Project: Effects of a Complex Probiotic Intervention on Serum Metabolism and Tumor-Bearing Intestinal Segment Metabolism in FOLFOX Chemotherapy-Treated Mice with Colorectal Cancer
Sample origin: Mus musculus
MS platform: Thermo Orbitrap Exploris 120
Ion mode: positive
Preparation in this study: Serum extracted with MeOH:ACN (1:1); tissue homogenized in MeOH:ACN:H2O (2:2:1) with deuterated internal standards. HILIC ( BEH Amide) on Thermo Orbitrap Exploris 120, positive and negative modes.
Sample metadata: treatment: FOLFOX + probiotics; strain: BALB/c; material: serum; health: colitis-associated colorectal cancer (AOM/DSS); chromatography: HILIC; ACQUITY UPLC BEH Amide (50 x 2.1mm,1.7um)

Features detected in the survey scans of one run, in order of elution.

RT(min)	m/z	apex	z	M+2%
2.53	218.092	2.2e5	-	-
2.53	130.050	1.9e5	-	-
2.53	315.109	1.6e5	-	-
2.53	382.166	1.5e5	-	-
2.53	142.086	1.4e5	-	-
2.53	98.071	1.4e5	-	-
2.53	216.123	1.3e5	-	-
2.53	139.062	1.2e5	-	-
2.53	257.100	1.1e5	-	-
2.53	106.086	9.9e4	-	-
2.53	198.124	9.0e4	-	-
2.53	148.039	8.8e4	-	-
2.53	82.053	8.7e4	-	-
2.53	103.087	8.7e4	-	-
2.53	127.050	8.5e4	-	-
2.53	168.077	8.1e4	-	-
2.53	207.077	7.9e4	-	-
2.53	105.066	7.3e4	-	-
2.53	169.109	6.8e4	-	-
2.53	198.113	6.4e4	-	-
2.53	254.079	6.3e4	-	-
2.53	228.027	6.3e4	-	-
2.53	282.146	6.0e4	-	-
2.53	183.113	5.7e4	-	-
2.53	216.134	5.4e4	-	-
2.53	124.051	5.3e4	-	-
2.53	211.108	5.0e4	-	-
2.53	407.229	4.9e4	-	-
2.53	413.018	4.7e4	-	-
2.53	249.160	4.5e4	-	-
2.53	252.207	4.4e4	-	-
2.55	127.098	5.8e5	-	-
2.55	238.165	5.1e5	-	-
2.55	74.071	5.1e5	-	-
2.55	217.097	9.2e4	-	-
2.55	141.139	8.5e4	-	-
2.55	117.102	5.7e4	-	-
2.55	206.069	5.3e4	-	-
2.56	192.102	8.3e5	-	-
2.56	194.139	5.0e5	-	-
2.56	112.062	2.4e5	-	-
2.56	231.091	1.2e5	-	-
2.56	116.986	9.9e4	-	-
2.56	284.099	9.4e4	-	-
2.56	159.113	5.6e4	-	-
2.56	175.985	5.1e4	-	-
2.56	234.087	4.7e4	-	-
2.57	345.087	2.5e6	1	-
2.57	579.293	1.9e6	1	-
2.57	158.118	1.8e6	-	-
2.57	140.002	1.7e6	-	-
2.57	175.119	1.3e6	-	-
2.57	597.304	1.2e6	1	-
2.57	307.044	8.2e5	-	-
2.57	322.055	6.4e5	1	-
2.57	103.054	5.8e5	-	-
2.57	304.044	5.3e5	-	-
2.57	619.286	4.7e5	-	-
2.57	149.060	3.5e5	-	-
2.57	131.049	3.1e5	-	-
2.57	107.049	2.9e5	-	-
2.57	290.160	2.2e5	-	-
2.57	375.099	2.2e5	-	-
2.57	260.053	2.2e5	-	-
2.57	156.077	2.1e5	-	-
2.57	359.125	1.8e5	-	-
2.57	305.029	1.4e5	-	-
2.57	167.083	1.3e5	-	-
2.57	302.064	1.2e5	-	-
2.57	233.063	1.0e5	-	-
2.57	191.081	9.9e4	-	-
2.57	118.065	9.6e4	-	-
2.57	337.142	9.5e4	-	-
2.57	111.017	8.5e4	-	-
2.57	190.087	7.9e4	-	-
2.57	91.054	7.2e4	-	-
2.57	266.088	5.3e4	-	-
2.57	386.124	5.0e4	-	-
2.58	369.112	6.7e5	1	-
2.58	264.054	5.2e5	1	-
2.58	210.050	3.4e5	-	-
2.58	245.060	2.3e5	-	-
2.58	391.094	2.3e5	-	-
2.58	282.027	2.0e5	-	-
2.58	306.081	2.0e5	-	-
2.58	286.036	1.7e5	-	-
2.58	288.071	1.5e5	-	-
2.58	254.136	1.4e5	-	-
2.58	171.113	1.3e5	-	-
2.58	147.117	1.2e5	-	-
2.58	226.024	1.1e5	-	-
2.58	289.011	1.1e5	-	-
2.58	203.053	6.9e4	-	-
2.58	585.477	4.7e4	-	-
2.58	284.022	4.6e4	-	-
2.59	148.114	4.3e5	-	-
2.59	261.217	2.6e5	-	-
2.59	113.163	7.6e4	-	-
2.59	358.169	7.2e4	-	-
2.59	702.536	6.4e4	-	-
2.59	302.085	4.7e4	-	-
2.60	243.183	2.9e6	1	30
2.60	270.202	2.6e6	1	-
2.60	249.061	1.3e5	-	-
2.60	357.110	6.2e4	-	-
2.60	629.503	4.8e4	-	-
2.62	198.974	6.1e5	-	-
2.62	207.207	4.4e5	-	-
2.62	335.128	3.8e5	1	-
2.62	342.170	2.9e5	-	-
2.62	146.060	2.6e5	-	-
2.62	345.188	2.2e5	-	-
2.62	170.060	1.8e5	-	-
2.62	248.043	1.7e5	-	-
2.62	214.948	1.7e5	-	-
2.62	358.036	1.2e5	-	-
2.62	255.119	1.0e5	-	-
2.62	248.081	1.0e5	-	-
2.62	324.052	1.0e5	-	-
2.62	148.133	7.3e4	-	-
2.62	226.091	7.2e4	-	-
2.62	251.062	5.1e4	-	-
2.62	230.922	4.9e4	-	-
2.62	515.191	4.4e4	-	-
2.63	136.124	7.5e5	1	-
2.63	155.010	4.0e5	-	-
2.63	319.153	9.2e4	-	-
2.63	232.103	8.8e4	-	-
2.63	174.160	7.0e4	-	-
2.63	274.115	5.6e4	-	-
2.63	303.065	5.4e4	-	-
2.63	481.207	4.7e4	-	-
2.63	644.494	4.4e4	-	-
2.64	242.100	1.2e6	1	-
2.64	130.086	2.4e5	-	-
2.64	167.048	2.3e5	-	-
2.64	222.183	2.3e5	-	-
2.64	258.074	1.7e5	-	-
2.64	458.347	1.1e5	-	-
2.64	271.097	1.0e5	-	-
2.64	233.089	7.3e4	-	-
2.64	227.162	7.1e4	-	-
2.64	520.509	6.8e4	-	-
2.64	483.250	5.6e4	-	-
2.64	476.277	5.5e4	-	-
2.64	279.232	4.5e4	-	-
2.65	230.242	1.7e6	1	-
2.65	273.121	1.5e6	1	-
2.65	247.201	1.3e6	1	-
2.65	244.222	1.0e6	-	-
2.65	202.107	6.5e5	-	-
2.65	216.054	5.0e5	-	-
2.65	261.181	4.9e5	-	-
2.65	331.203	3.2e5	-	-
2.65	184.097	3.2e5	-	-
2.65	209.092	2.2e5	-	-
2.65	264.082	1.6e5	-	-
2.65	299.091	1.3e5	-	-
2.65	200.077	9.9e4	-	-
2.65	280.056	9.7e4	-	-
2.65	330.207	8.0e4	-	-
2.65	438.128	7.8e4	-	-
2.65	500.277	6.9e4	-	-
2.65	302.196	4.8e4	-	-
2.65	659.513	4.8e4	-	-
2.66	156.042	3.2e6	1	7
2.66	144.102	2.0e6	1	-
2.66	266.203	1.2e6	-	-
2.66	283.163	3.5e5	-	-
2.66	149.125	2.3e5	-	-
2.66	338.149	1.9e5	-	-
2.66	104.098	1.9e5	-	-
2.66	165.099	1.7e5	-	-
2.66	202.155	1.1e5	-	-
2.66	359.178	8.6e4	-	-
2.66	182.058	6.5e4	-	-
2.66	192.065	5.8e4	-	-
2.67	176.139	4.7e5	-	-
2.67	292.198	2.4e5	-	-
2.67	247.176	1.7e5	-	-
2.67	459.250	1.0e5	-	-
2.67	307.122	1.0e5	-	-
2.67	191.150	6.1e4	-	-
2.68	177.134	1.5e5	-	-
2.68	244.177	9.7e4	-	-
2.68	417.240	9.1e4	-	-
2.68	435.250	7.8e4	-	-
2.68	107.967	6.0e4	-	-
2.68	282.222	5.7e4	-	-
2.68	452.277	4.7e4	-	-
2.70	183.062	2.3e6	1	-
2.70	140.002	2.1e6	-	-
2.70	456.332	2.0e6	-	-
2.70	202.119	1.1e6	1	-
2.70	194.139	2.0e5	-	-
2.70	322.055	1.5e5	-	-
2.70	104.992	8.2e4	-	-
2.70	206.150	5.7e4	-	-
2.71	205.044	5.2e5	-	-
2.71	199.101	1.6e5	-	-
